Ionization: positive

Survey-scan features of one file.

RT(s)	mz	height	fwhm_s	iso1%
1012	508.922	9.3e0	6	-
1012	399.305	4.5e1	8	-
1012	570.591	3.4e1	13	-
1012	518.462	2.9e1	4	-
1012	677.678	2.4e1	4	-
1012	401.275	1.4e1	7	-
1013	536.523	6.3e1	4	-
1013	548.514	6.1e1	7	-
1013	607.600	5.9e1	6	-
1013	522.502	5.6e1	10	-
1013	634.879	3.7e1	5	-
1013	628.571	3.6e1	8	-
1013	558.498	3.1e1	3	-
1013	555.567	2.8e1	6	-
1013	541.552	2.5e1	5	-
1013	613.552	2.5e1	3	-
1013	734.780	2.3e1	4	-
1013	504.451	2.2e1	5	-
1013	653.679	2.2e1	8	-
1013	537.918	2.1e1	4	-
1013	742.712	1.3e1	7	-
1013	588.551	6.3e1	13	-
1013	565.554	4.5e1	6	-
1013	643.598	2.7e1	5	-
1013	673.652	2.6e1	7	-
1013	527.535	2.5e1	8	-
1013	468.447	2.4e1	5	-
1013	575.417	2.1e1	5	-
1013	530.844	2.0e1	6	-
1013	371.304	1.9e1	6	-
1013	605.902	1.9e1	3	-
1013	507.475	1.6e1	5	-
1013	184.983	9.1e0	5	-
1014	512.512	4.1e1	4	-
1014	487.363	3.1e1	3	-
1014	684.640	2.8e1	8	-
1014	696.657	2.3e1	5	-
1014	678.699	4.1e1	8	-
1014	482.456	3.8e1	4	-
1014	577.552	3.6e1	7	-
1014	661.633	3.3e1	6	-
1014	492.447	2.8e1	5	-
1014	136.019	1.7e1	6	-
1015	630.598	6.1e1	9	-
1015	593.587	5.5e1	5	-
1015	702.855	3.5e1	10	-
1015	427.307	3.4e1	3	-
1015	528.531	2.1e1	4	-
1015	341.265	1.7e1	3	-
1015	740.685	1.5e1	4	-
1015	406.333	5.4e1	4	-
1015	637.635	4.2e1	3	-
1015	614.556	4.1e1	5	-
1015	217.101	1.5e1	9	-
1015	717.672	1.1e1	6	-
1015	525.386	1.1e1	3	-
1016	591.570	4.3e1	6	-
1016	652.667	4.3e1	4	-
1016	651.648	3.3e1	4	-
1016	689.661	2.4e1	3	-
1016	906.812	1.8e1	6	-
1016	686.655	3.3e1	8	-
1016	575.544	2.9e1	3	-
1016	484.493	2.5e1	7	-
1016	682.612	2.3e1	3	-
1016	492.459	2.2e1	5	-
1016	105.953	1.6e1	8	-
1016	541.426	1.3e1	6	-
1016	447.908	1.0e1	3	-
1017	510.494	5.6e1	18	-
1017	638.662	5.2e1	6	-
1017	703.681	2.0e1	4	-
1017	802.797	1.7e1	7	-
1017	726.677	1.7e1	3	-
1017	509.466	1.5e1	3	-
1017	485.360	1.5e1	6	-
1017	546.497	4.3e1	6	-
1017	637.652	3.2e1	3	-
1017	561.506	3.1e1	5	-
1017	611.632	2.7e1	3	-
1017	719.697	1.4e1	4	-
1018	522.504	6.0e1	5	-
1018	581.587	5.1e1	12	-
1018	615.560	2.8e1	10	-
1018	667.677	2.3e1	3	-
1018	170.097	1.6e1	8	-
1018	422.344	1.5e1	8	-
1018	362.928	5.9e1	35	-
1018	674.659	5.5e1	5	-
1018	494.466	3.4e1	13	-
1018	655.614	2.1e1	4	-
1018	499.501	1.1e1	3	-
1019	520.479	4.3e1	5	-
1019	684.631	2.2e1	3	-
1019	490.422	1.8e1	3	-
1019	507.467	1.7e1	4	-
1019	472.479	1.3e1	5	-
1019	554.567	5.9e1	3	-
1019	600.550	4.4e1	15	-
1019	394.309	1.9e1	6	-
1019	499.389	1.7e1	4	-
1020	621.611	5.1e1	16	-
1020	512.508	4.5e1	4	-
1020	697.645	3.6e1	3	-
1020	587.522	2.4e1	7	-
1020	570.475	2.2e1	6	-
1020	495.475	2.0e1	4	-
1020	641.572	1.9e1	2	-
1020	102.126	1.5e1	5	-
1020	698.664	4.2e1	3	-
1020	680.686	2.6e1	4	-
1020	533.481	2.5e1	9	-
1020	696.636	1.9e1	4	-
1020	666.820	1.3e1	8	-
1021	690.671	4.4e1	4	60
1021	517.457	1.9e1	9	-
1021	557.473	1.7e1	5	-
1021	583.592	4.7e1	3	-
1021	532.475	3.6e1	4	-
1021	698.655	3.5e1	8	-
1021	571.607	1.6e1	3	-
1022	631.590	5.1e1	7	-
1022	581.577	4.9e1	3	-
1022	558.510	2.7e1	3	-
1022	341.271	2.4e1	4	-
1022	147.935	2.4e1	7	-
1022	427.289	2.2e1	5	-
1022	452.409	2.0e1	6	-
1022	635.631	5.3e1	4	-
1022	523.495	3.8e1	17	-
1022	668.628	3.5e1	6	-
1022	535.498	3.5e1	7	-
1022	542.561	3.2e1	9	-
1022	401.946	2.9e1	4	-
1022	706.711	2.7e1	3	-
1022	747.724	1.1e1	5	-
1023	619.596	6.0e1	4	-
1023	498.902	5.6e1	21	-
1023	640.575	3.7e1	3	-
1023	530.836	2.1e1	4	-
1023	666.805	1.9e1	4	-
1023	397.315	1.7e1	5	-
1023	626.561	3.6e1	5	-
1023	605.892	3.0e1	8	-
1023	704.690	3.0e1	2	-
1023	655.586	2.3e1	4	-
1024	546.497	5.8e1	23	-
1024	686.652	4.9e1	7	-
1024	770.836	4.4e1	5	-
1024	572.520	3.9e1	8	-
1024	645.624	3.5e1	10	-
1024	545.470	3.1e1	6	-
1024	707.708	2.4e1	4	-
1024	111.019	1.8e1	6	-
1024	384.353	1.4e1	4	-
1024	678.686	5.3e1	12	-
1024	688.677	4.9e1	9	-
1024	496.476	4.7e1	3	-
1024	537.518	4.3e1	6	-
1024	691.685	2.2e1	4	-
1024	529.441	2.1e1	5	-
1024	264.934	9.1e0	5	-
1025	575.535	3.7e1	3	-
1025	401.934	2.9e1	9	-
1025	313.239	2.6e1	8	-
1025	693.685	2.4e1	7	-
1025	466.435	2.3e1	9	-
1025	476.421	2.0e1	14	-
1025	742.718	1.6e1	3	-
1025	598.827	1.4e1	3	-
1025	666.685	5.2e1	3	-
1025	657.612	3.3e1	12	-
1025	734.799	3.0e1	6	-
1025	149.934	2.0e1	4	-
1025	717.693	1.8e1	4	-
1025	273.168	1.5e1	7	-
1026	684.653	3.5e1	5	-
1026	726.696	2.5e1	5	-
1026	464.420	2.2e1	10	-
1026	553.550	5.6e1	10	-
1026	642.588	5.4e1	8	-
1026	589.546	4.3e1	7	-
1026	677.677	4.2e1	9	-
1026	629.570	3.5e1	5	-
1026	541.544	3.3e1	12	-
1026	673.645	3.0e1	10	-
1026	447.898	1.4e1	6	-
1027	560.520	6.2e1	17	-
1027	577.544	5.4e1	8	-
1027	649.644	5.4e1	23	-
1027	589.536	4.7e1	5	-
1027	838.821	4.2e1	5	-
1027	700.653	3.5e1	4	-
1027	689.665	3.2e1	5	-
1027	466.420	2.8e1	6	-
1027	444.338	2.7e1	6	-
1027	669.600	2.5e1	6	-
1027	559.505	2.5e1	5	-
1027	368.380	2.3e1	4	-
1027	834.730	1.2e1	4	-
1027	525.522	4.5e1	12	-
1027	506.456	3.9e1	5	-
1027	570.600	3.5e1	4	-
1027	504.443	3.0e1	8	-
1027	559.490	2.7e1	11	-
1027	870.784	2.3e1	7	-
1028	672.642	6.0e1	17	-
1028	520.485	5.8e1	13	53
1028	605.579	5.7e1	16	-
1028	518.469	4.6e1	7	-
1028	469.920	4.6e1	10	-
1028	551.530	4.5e1	16	-
1028	706.705	3.8e1	5	-
1028	714.673	3.0e1	7	-
1028	535.497	2.9e1	3	-
1028	147.931	2.3e1	6	-
1028	652.669	6.2e1	8	-
1028	146.983	4.9e1	7	-
1028	647.619	4.8e1	10	-
1028	544.477	3.5e1	4	-
1028	605.885	3.3e1	10	-
1028	741.874	3.0e1	7	-
1028	542.558	2.9e1	4	-
1028	357.258	2.0e1	9	-
1029	146.981	5.6e1	11	-
1029	583.597	5.3e1	8	-
1029	770.849	4.8e1	3	-
1029	129.989	4.2e1	40	-
1029	401.942	3.9e1	7	-
1029	483.456	1.9e1	6	-
1029	705.499	1.4e1	4	-
1029	676.673	5.4e1	7	-
1029	684.636	4.7e1	11	-
1029	670.618	4.4e1	9	-
1029	694.706	3.6e1	6	-
1029	480.440	3.1e1	5	-
1029	716.707	2.8e1	4	-
1029	341.263	2.8e1	9	-
1029	436.381	2.1e1	5	-
1029	136.019	1.8e1	8	-
1029	719.721	1.6e1	5	-
1030	600.537	5.2e1	4	-
1030	611.622	5.2e1	9	-
1030	654.614	4.3e1	4	-
1030	714.680	3.6e1	4	-
1030	545.483	3.1e1	5	-
1030	1142.742	1.7e1	8	-
1030	401.293	1.6e1	6	-
1030	512.515	6.0e1	14	-
1030	549.518	4.4e1	5	-
1030	541.554	3.8e1	5	-
1030	488.364	3.0e1	5	-
1030	547.505	2.7e1	7	-
1030	1349.878	2.6e1	4	-
1030	519.466	2.6e1	15	-
1030	408.359	1.9e1	3	-
1030	273.161	1.2e1	4	-
1031	478.446	2.5e1	5	-
1031	105.953	1.9e1	6	-
1032	1348.894	5.9e1	6	-
1032	413.263	5.6e1	7	-
1032	583.604	4.0e1	4	-
1032	777.533	3.3e1	8	61
1032	186.145	2.2e1	6	-
1032	111.017	1.4e1	6	-
1032	1347.872	5.9e1	5	-
1032	619.598	5.1e1	9	-
1032	712.672	3.4e1	8	-
1032	747.522	3.0e1	4	-
1032	906.827	2.9e1	4	-
1032	691.688	2.8e1	6	-
1033	656.606	5.5e1	23	-
1033	625.632	3.7e1	5	-
1033	511.509	3.3e1	9	-
1033	675.649	3.1e1	4	-
1033	641.591	2.7e1	3	-
1033	393.293	2.2e1	3	-
1033	567.574	6.1e1	8	-
1033	605.583	5.9e1	8	-
1033	692.706	5.6e1	5	-
1033	1083.763	5.2e1	4	-
1033	539.529	3.9e1	4	-
1033	700.674	3.8e1	5	-
1033	518.458	3.4e1	8	-
1033	673.870	3.0e1	6	-
1033	490.438	2.6e1	5	-
1033	470.464	2.5e1	7	-
1033	757.739	2.1e1	5	-
1034	633.620	5.4e1	4	-
1034	690.686	5.3e1	27	-
1034	575.403	3.6e1	7	-
1034	1006.750	1.7e1	3	-
1034	537.523	4.8e1	16	-
1034	441.308	4.1e1	8	-
1034	480.457	3.3e1	10	-
1034	462.845	1.8e1	6	-
1034	557.482	1.6e1	4	-
1035	583.589	5.5e1	5	-
1035	647.627	4.8e1	24	-
1035	494.462	4.5e1	4	-
1035	651.657	4.2e1	5	-
1035	504.452	3.7e1	10	-
1035	525.518	3.6e1	3	-
1035	671.632	2.8e1	2	-
1035	497.482	2.8e1	3	-
1035	689.164	1.5e1	4	-
1035	383.294	1.4e1	5	-
1035	652.670	6.1e1	2	-
1035	531.386	5.7e1	7	-
1035	586.532	4.5e1	10	-
1035	708.729	2.8e1	3	-
1035	441.301	2.8e1	7	-
1035	730.726	2.6e1	3	-
1035	719.695	1.7e1	5	-
1036	838.834	5.3e1	13	-
1036	553.549	4.9e1	10	-
1036	549.509	4.1e1	4	-
1036	667.676	2.4e1	6	-
1036	493.441	2.2e1	5	-
1036	499.514	1.9e1	5	-
1036	489.403	1.7e1	5	-
1036	572.512	5.0e1	24	-
1036	546.506	5.0e1	7	-
1036	498.496	4.6e1	5	-
1036	734.777	3.5e1	6	-
1036	186.150	2.2e1	9	-
1036	744.731	2.1e1	3	-
1037	623.623	6.1e1	22	-
1037	593.584	6.0e1	8	-
1037	637.657	4.8e1	4	-
1037	700.665	4.4e1	8	-
1037	355.286	4.4e1	3	-
1037	734.791	3.5e1	5	-
1037	689.661	3.2e1	4	-
1037	509.489	3.1e1	5	-
1037	527.533	3.1e1	7	-
1037	809.848	2.4e1	6	-
1037	609.615	5.7e1	3	-
1037	577.540	4.8e1	6	-
1037	663.666	4.1e1	11	-
1037	482.461	4.0e1	3	-
1037	677.675	3.7e1	7	-
1037	639.649	3.2e1	6	-
1037	401.944	3.0e1	4	-
1037	408.370	2.8e1	4	-
1037	102.090	2.6e1	12	-
1037	754.729	2.0e1	5	-
1037	527.427	1.7e1	5	-
1038	532.484	5.1e1	4	-
1038	702.690	4.5e1	11	-
1038	561.518	4.2e1	6	-
1038	742.735	2.6e1	3	-
1038	478.450	2.5e1	6	-
1038	414.277	1.9e1	5	-
1038	773.799	1.5e1	4	-
1038	477.403	1.2e1	3	-
1038	431.907	1.1e1	6	-
1038	617.569	4.5e1	13	-
1038	659.629	3.9e1	12	-
1038	476.413	2.1e1	8	-
1038	469.457	1.8e1	4	-
1038	680.461	1.0e1	5	-
1039	619.589	6.1e1	4	-
1039	556.568	3.6e1	4	-
1039	653.665	3.2e1	4	-
1039	684.202	2.7e1	10	-
1039	701.677	2.2e1	5	-
1039	149.931	2.1e1	9	-
1039	424.391	1.7e1	4	-
1039	447.901	1.6e1	10	-
1039	1142.696	1.4e1	6	-
1039	902.750	1.0e1	5	-
1039	508.482	6.1e1	15	-
1039	672.640	5.3e1	10	-
1039	528.550	3.5e1	5	-
1039	741.861	3.2e1	10	-
1039	541.549	3.1e1	10	-
1039	712.665	2.4e1	7	-
1039	576.921	1.0e1	7	-
1039	800.779	9.1e0	5	-
1040	567.565	6.0e1	17	-
1040	649.634	5.8e1	6	-
1040	355.280	4.2e1	25	-
1040	673.630	3.3e1	6	-
1040	483.469	1.8e1	7	-
1040	304.976	1.6e1	5	-
1040	689.662	3.4e1	4	-
1040	400.315	2.7e1	3	-
1040	147.933	2.0e1	5	-
1040	327.251	1.9e1	5	-
1040	462.849	1.6e1	4	-
1041	628.580	5.8e1	13	-
1041	651.654	5.3e1	8	-
1041	469.925	5.2e1	8	-
1041	614.554	4.9e1	4	-
1041	675.647	4.2e1	6	-
1041	484.480	3.4e1	5	-
1041	450.400	1.6e1	5	-
1041	496.481	5.3e1	4	-
1041	661.651	4.4e1	5	-
